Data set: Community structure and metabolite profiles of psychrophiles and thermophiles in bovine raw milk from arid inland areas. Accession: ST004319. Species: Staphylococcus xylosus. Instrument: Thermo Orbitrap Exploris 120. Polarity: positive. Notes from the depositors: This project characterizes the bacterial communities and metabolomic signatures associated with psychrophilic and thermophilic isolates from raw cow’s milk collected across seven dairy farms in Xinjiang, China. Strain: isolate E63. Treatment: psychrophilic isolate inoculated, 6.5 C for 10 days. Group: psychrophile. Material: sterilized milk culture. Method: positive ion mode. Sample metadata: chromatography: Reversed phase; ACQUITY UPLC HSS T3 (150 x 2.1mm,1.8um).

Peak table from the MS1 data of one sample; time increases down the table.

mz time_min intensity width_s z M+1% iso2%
534.8254 7.10 2.0e5 3 - - -
621.7112 7.10 1.8e5 3 - - -
920.7396 7.10 1.8e5 7 - - -
223.0641 7.10 1.6e5 3 - - -
833.2432 7.10 1.2e5 3 - - -
860.6113 7.11 2.3e5 2 - - -
457.3508 7.11 2.3e5 20 - - -
774.5584 7.11 2.0e5 2 - - -
798.3187 7.11 2.0e5 2 - - -
864.8074 7.11 1.8e5 2 - - -
155.9940 7.11 1.5e5 4 - - -
412.4521 7.11 3.0e5 6 - - -
779.5528 7.11 2.1e5 3 - - -
973.6887 7.11 2.1e5 2 - - -
426.4677 7.11 1.9e5 4 - - -
973.9361 7.11 1.9e5 3 - - -
103.9558 7.12 2.2e5 25 - - -
550.5929 7.12 2.9e5 14 - - -
776.5747 7.12 2.6e5 5 - - -
733.5509 7.12 2.5e5 3 - - -
105.9506 7.12 2.4e5 8 - - -
401.2190 7.12 2.1e5 5 - - -
544.3414 7.12 2.0e5 3 - - -
565.5674 7.12 1.8e5 13 - - -
864.4156 7.12 1.8e5 3 - - -
842.6200 7.12 1.7e5 3 - - -
111.5220 7.13 2.5e5 5 - - -
722.4471 7.13 1.5e5 3 - - -
123.0919 7.13 1.7e5 2 - - -
877.5671 7.14 1.7e5 3 - - -
798.0718 7.14 1.7e5 2 - - -
847.4203 7.14 3.0e5 3 - - -
931.4635 7.14 2.7e5 4 - - -
541.4523 7.14 2.9e5 5 - - -
114.0663 7.14 1.9e5 4 - - -
485.3587 7.14 1.8e5 2 - - -
859.0272 7.14 1.6e5 3 - - -
574.4921 7.14 1.6e5 3 - - -
664.5161 7.15 3.7e5 7 - - -
555.5550 7.15 3.2e5 11 - - -
